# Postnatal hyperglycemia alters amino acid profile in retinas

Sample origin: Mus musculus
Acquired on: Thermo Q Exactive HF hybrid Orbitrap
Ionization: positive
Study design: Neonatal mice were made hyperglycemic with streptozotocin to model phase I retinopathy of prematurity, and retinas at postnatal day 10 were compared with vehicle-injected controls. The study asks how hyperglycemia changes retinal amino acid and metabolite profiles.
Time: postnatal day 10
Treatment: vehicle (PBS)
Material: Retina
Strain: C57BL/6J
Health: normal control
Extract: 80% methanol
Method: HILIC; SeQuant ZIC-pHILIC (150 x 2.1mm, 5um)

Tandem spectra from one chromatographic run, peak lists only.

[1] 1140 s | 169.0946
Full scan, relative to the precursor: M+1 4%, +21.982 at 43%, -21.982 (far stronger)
[169.0948 | 999; 152.0686 | 108; 133.8412 | 73; 79.0082 | 68; 67.0760 | 71; 66.0840 | 60]

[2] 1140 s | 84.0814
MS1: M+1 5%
[84.0815 | 999; 67.0550 | 30; 56.0503 | 261; 55.0550 | 33]

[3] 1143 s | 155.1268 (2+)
[155.1271 | 71; 137.1037 | 389; 90.0952 | 999; 60.0575 | 50]

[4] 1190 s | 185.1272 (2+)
[185.1275 | 877; 167.1039 | 147; 138.1057 | 137; 122.0847 | 315; 75.0763 | 999; 64.0509 | 453]

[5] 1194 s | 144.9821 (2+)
[144.9822 | 59; 121.9665 | 999; 62.9298 | 458; 56.5475 | 42]

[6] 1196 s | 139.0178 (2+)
[81.9553 | 274; 80.8218 | 248; 56.9657 | 999; 56.8134 | 309; 51.0434 | 265]

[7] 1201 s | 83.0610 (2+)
[83.0609 | 999; 81.1381 | 522; 78.2651 | 499; 58.9346 | 495]

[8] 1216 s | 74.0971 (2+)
[76.4126 | 6; 74.0972 | 999; 70.8782 | 7; 57.0708 | 13]

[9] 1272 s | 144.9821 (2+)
[144.9821 | 137; 122.7951 | 40; 121.9665 | 999; 85.1134 | 47; 69.2583 | 40; 62.9299 | 603]

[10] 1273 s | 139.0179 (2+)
[133.8445 | 344; 94.8191 | 294; 94.4871 | 361; 76.4350 | 267; 75.8381 | 298; 63.4289 | 287; 56.9656 | 999]

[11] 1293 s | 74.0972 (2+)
[86.7915 | 7; 74.0972 | 999; 57.0706 | 13]

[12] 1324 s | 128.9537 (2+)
[128.9536 | 999; 122.9075 | 57; 114.3921 | 63; 105.3827 | 62; 99.7409 | 59; 97.0103 | 58; 90.8831 | 63; 78.2733 | 67; 76.4158 | 72; 73.0216 | 62; 63.9842 | 61; 62.9826 | 239; 61.8998 | 64]

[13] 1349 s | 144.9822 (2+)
[154.8743 | 43; 144.9824 | 81; 121.9665 | 999; 115.7097 | 42; 101.2572 | 41; 86.9487 | 43; 62.9298 | 570; 59.0228 | 45]

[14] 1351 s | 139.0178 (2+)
[85.4807 | 265; 64.3025 | 289; 56.9656 | 999; 53.6944 | 279]

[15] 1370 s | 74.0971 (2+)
[93.1727 | 7; 74.0971 | 999; 69.3747 | 6; 63.4240 | 7; 57.0706 | 13]

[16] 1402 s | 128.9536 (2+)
[128.9537 | 999; 123.3786 | 28; 115.3979 | 26; 88.5591 | 27; 68.2097 | 24; 64.8941 | 26; 62.9825 | 323; 56.5470 | 34]

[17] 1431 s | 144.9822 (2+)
[144.9826 | 67; 129.4291 | 41; 121.9666 | 999; 92.6969 | 46; 74.3167 | 40; 62.9299 | 623; 56.5487 | 46]

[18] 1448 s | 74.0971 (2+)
[88.3548 | 11; 87.2060 | 8; 74.0972 | 999; 66.9916 | 7; 60.3467 | 7; 57.0705 | 10; 57.0456 | 26]

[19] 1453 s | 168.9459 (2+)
[128.9538 | 999; 62.9828 | 56]

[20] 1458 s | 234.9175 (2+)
[214.8103 | 51; 128.9537 | 999; 62.9825 | 46]

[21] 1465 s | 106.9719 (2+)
[81.0888 | 368; 69.8129 | 417; 62.9825 | 999]

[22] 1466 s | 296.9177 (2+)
[303.3109 | 45; 252.9278 | 63; 234.9181 | 476; 213.9197 | 98; 213.8935 | 147; 208.9386 | 47; 128.9538 | 999; 62.9824 | 71]

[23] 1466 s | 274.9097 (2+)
[274.9101 | 105; 234.9182 | 81; 128.9537 | 999; 62.9825 | 46]

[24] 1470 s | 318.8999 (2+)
[274.9105 | 674; 234.9184 | 83; 212.3671 | 82; 212.3413 | 187; 128.9538 | 999; 62.9825 | 52]

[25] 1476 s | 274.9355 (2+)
[234.9180 | 88; 128.9537 | 999; 62.9825 | 41]

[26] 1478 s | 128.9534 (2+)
[128.9538 | 999; 62.9825 | 299; 61.9746 | 31]

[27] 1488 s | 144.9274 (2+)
[157.0778 | 47; 144.9277 | 385; 121.9664 | 999; 104.2826 | 41; 62.9298 | 547]

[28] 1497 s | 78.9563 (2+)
[81.2392 | 121; 78.9563 | 999; 75.6363 | 109; 62.4960 | 110; 60.3978 | 107; 56.5481 | 165; 53.2585 | 108; 53.0380 | 132]

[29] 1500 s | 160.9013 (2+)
[168.7588 | 21; 160.9015 | 999; 101.0061 | 18; 100.5284 | 22; 59.9234 | 19; 55.3862 | 17; 51.9801 | 17]

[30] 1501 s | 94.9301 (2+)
[94.9302 | 999; 68.6685 | 37; 50.9572 | 35]

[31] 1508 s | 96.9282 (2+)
[103.5090 | 64; 100.5301 | 75; 96.9282 | 999; 80.4326 | 62; 69.6316 | 63; 60.1078 | 63]

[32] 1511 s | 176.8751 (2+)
[176.8753 | 999]

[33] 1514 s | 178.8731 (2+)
[186.9409 | 7; 178.8735 | 999; 157.0816 | 7; 67.5570 | 6; 56.5679 | 6]

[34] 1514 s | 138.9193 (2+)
[134.5859 | 760; 134.5742 | 759; 114.5579 | 671; 109.2551 | 626; 106.2556 | 754; 100.5286 | 764; 94.9293 | 828; 85.1401 | 666; 64.1384 | 614; 57.0369 | 674; 56.9657 | 999]

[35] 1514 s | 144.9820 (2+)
[144.9822 | 83; 133.8419 | 60; 121.9665 | 999; 115.4058 | 57; 78.5130 | 50; 67.0921 | 47; 62.9298 | 580; 51.9564 | 49]

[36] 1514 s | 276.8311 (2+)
[214.4562 | 43; 214.4300 | 67; 176.8754 | 999]

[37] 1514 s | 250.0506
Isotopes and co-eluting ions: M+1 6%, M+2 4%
[250.0513 | 999; 219.7876 | 34; 189.9017 | 42; 160.9671 | 417]

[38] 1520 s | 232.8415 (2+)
[176.8754 | 999]

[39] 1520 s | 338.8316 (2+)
[353.4071 | 41; 232.8421 | 276; 213.2210 | 200; 213.1944 | 139; 176.8754 | 999; 94.9298 | 45]

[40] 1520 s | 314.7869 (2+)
[176.8753 | 999]

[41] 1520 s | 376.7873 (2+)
[314.7874 | 422; 211.7991 | 251; 176.8754 | 999]

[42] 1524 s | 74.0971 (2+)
[88.3004 | 8; 76.8099 | 7; 74.0971 | 999; 71.5497 | 7; 65.3994 | 7; 57.0709 | 8]

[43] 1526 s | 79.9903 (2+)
[86.7079 | 999; 58.6921 | 630; 56.5459 | 856; 54.7735 | 757; 51.6044 | 611; 51.1855 | 703]

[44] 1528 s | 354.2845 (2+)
[354.2860 | 109; 212.6640 | 168; 212.6376 | 112; 175.1328 | 209; 103.0759 | 999; 87.0447 | 51; 59.0499 | 220]

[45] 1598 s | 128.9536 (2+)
[131.6594 | 46; 128.9538 | 999; 88.3568 | 60; 62.9825 | 280; 62.1343 | 59; 50.7729 | 44]

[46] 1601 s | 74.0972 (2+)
[74.0972 | 999; 67.0241 | 7; 62.6555 | 10; 62.4660 | 8; 61.2634 | 8; 57.0706 | 12; 50.8623 | 7; 50.3824 | 8]

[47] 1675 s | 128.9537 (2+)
[140.3334 | 62; 128.9537 | 999; 93.1920 | 50; 62.9827 | 306]

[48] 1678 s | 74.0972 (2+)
[88.1314 | 8; 79.7610 | 8; 74.0972 | 999; 60.7139 | 7; 57.0708 | 15]

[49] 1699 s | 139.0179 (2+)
[133.1797 | 299; 124.1586 | 325; 117.9968 | 250; 116.0765 | 238; 113.6641 | 243; 88.8517 | 284; 78.2655 | 287; 69.1425 | 300; 59.4840 | 260; 56.9656 | 999; 56.5469 | 311]

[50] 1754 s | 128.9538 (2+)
[149.0227 | 61; 133.8420 | 55; 128.9537 | 999; 121.7990 | 51; 82.4075 | 56; 69.8123 | 70; 68.6962 | 60; 62.9825 | 278; 61.8197 | 47; 57.7757 | 55; 54.8392 | 52; 50.9547 | 50]

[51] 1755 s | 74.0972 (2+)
[88.9921 | 8; 74.0971 | 999; 69.8298 | 8; 65.5770 | 9; 57.0705 | 11; 52.3904 | 7]
